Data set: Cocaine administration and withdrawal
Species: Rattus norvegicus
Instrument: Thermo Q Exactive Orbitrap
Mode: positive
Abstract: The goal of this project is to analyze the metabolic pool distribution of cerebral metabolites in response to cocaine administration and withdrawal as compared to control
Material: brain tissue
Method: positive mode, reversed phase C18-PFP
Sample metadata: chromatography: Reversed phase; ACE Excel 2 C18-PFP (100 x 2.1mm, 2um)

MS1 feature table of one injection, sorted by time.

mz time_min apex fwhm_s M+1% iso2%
552.2 4.67 6.9e4 2 33 -
545.3 4.67 5.0e4 3 53 -
567.5 4.67 4.5e4 1 - -
548.5 4.67 4.0e4 3 - -
678.8 4.67 3.7e4 3 - -
539.8 4.67 3.4e4 3 - -
694.1 4.68 7.9e4 2 - -
555.4 4.68 6.9e4 3 - -
557.7 4.68 5.9e4 3 - -
695.4 4.68 5.4e4 2 - -
556.4 4.68 5.3e4 2 - -
706.4 4.68 3.4e4 3 - -
561.0 4.68 7.1e4 2 - -
554.1 4.68 5.8e4 2 - -
705.0 4.68 5.6e4 3 - -
557.3 4.68 5.3e4 3 - -
700.8 4.68 5.2e4 2 - -
696.6 4.68 4.6e4 2 25 -
565.6 4.68 4.2e4 3 - -
476.9 4.68 2.7e4 4 - -
478.2 4.68 2.7e4 3 - -
573.2 4.69 1.1e5 2 46 -
205.0 4.69 1.1e5 18 - -
95.9 4.69 9.1e4 3 - -
578.5 4.69 7.8e4 2 - -
569.7 4.69 7.0e4 2 46 -
564.2 4.69 5.3e4 3 - -
566.4 4.69 5.0e4 3 - -
711.8 4.69 4.2e4 2 - -
483.5 4.69 2.9e4 3 - -
484.5 4.69 2.7e4 2 - -
582.0 4.70 9.9e4 1 - -
727.3 4.70 8.8e4 2 62 -
571.7 4.70 8.1e4 2 27 -
718.6 4.70 4.6e4 2 - -
562.8 4.70 4.5e4 3 38 -
722.9 4.70 4.4e4 2 - -
322.1 4.70 3.0e4 4 - -
587.4 4.70 1.2e5 3 39 29
575.2 4.70 8.2e4 2 41 -
583.9 4.70 6.6e4 2 26 -
580.6 4.70 5.6e4 2 - -
739.5 4.70 4.3e4 2 53 -
734.1 4.70 4.2e4 2 - -
496.8 4.70 3.4e4 3 - -
495.4 4.70 3.3e4 5 - -
435.2 4.70 3.2e4 2 - -
489.2 4.70 2.8e4 5 - -
506.3 4.71 9.0e4 2 53 -
589.3 4.71 7.2e4 2 - -
590.7 4.71 6.8e4 2 55 -
505.4 4.71 6.3e4 3 - -
749.1 4.71 6.2e4 3 62 -
599.3 4.71 5.7e4 1 - -
498.2 4.71 5.5e4 2 - -
499.0 4.71 5.0e4 3 - -
307.1 4.71 3.3e4 4 - -
596.1 4.72 9.7e4 2 - -
599.9 4.72 8.2e4 3 40 -
592.7 4.72 7.2e4 2 - -
514.2 4.72 6.3e4 4 - -
602.2 4.72 5.6e4 3 - -
515.0 4.72 4.8e4 2 - -
503.8 4.72 3.9e4 2 - -
502.7 4.72 3.9e4 4 - -
750.8 4.72 3.1e4 3 55 -
745.4 4.72 2.9e4 1 - -
608.4 4.72 1.0e5 2 41 -
760.3 4.72 9.1e4 2 42 25
520.8 4.72 8.4e4 3 - -
598.2 4.72 7.9e4 2 - -
606.9 4.72 7.8e4 2 20 -
601.5 4.72 7.4e4 2 - -
610.1 4.72 6.9e4 2 - -
618.7 4.72 5.8e4 2 - -
605.2 4.72 5.3e4 3 - -
499.8 4.72 3.9e4 4 - -
502.9 4.72 3.4e4 3 - -
596.7 4.72 3.2e4 3 - -
613.8 4.73 1.2e5 2 - -
528.5 4.73 1.1e5 2 40 -
512.9 4.73 9.2e4 2 - -
782.2 4.73 8.1e4 2 - -
771.4 4.73 7.0e4 2 61 -
517.5 4.73 6.9e4 2 48 -
316.2 4.73 6.6e4 2 - -
522.3 4.73 6.2e4 2 45 -
615.7 4.73 4.8e4 2 - -
511.7 4.73 4.3e4 2 - -
623.6 4.73 4.1e4 2 - -
283.1 4.73 3.5e4 17 - -
515.5 4.73 2.7e4 7 - -
626.0 4.74 9.5e4 2 47 -
631.3 4.74 9.0e4 2 - -
242.2 4.74 9.0e4 3 - -
524.9 4.74 6.7e4 3 - -
95.4 4.74 5.3e4 4 - -
261.1 4.74 5.2e4 2 - -
539.1 4.74 4.7e4 3 - -
510.7 4.74 4.6e4 2 - -
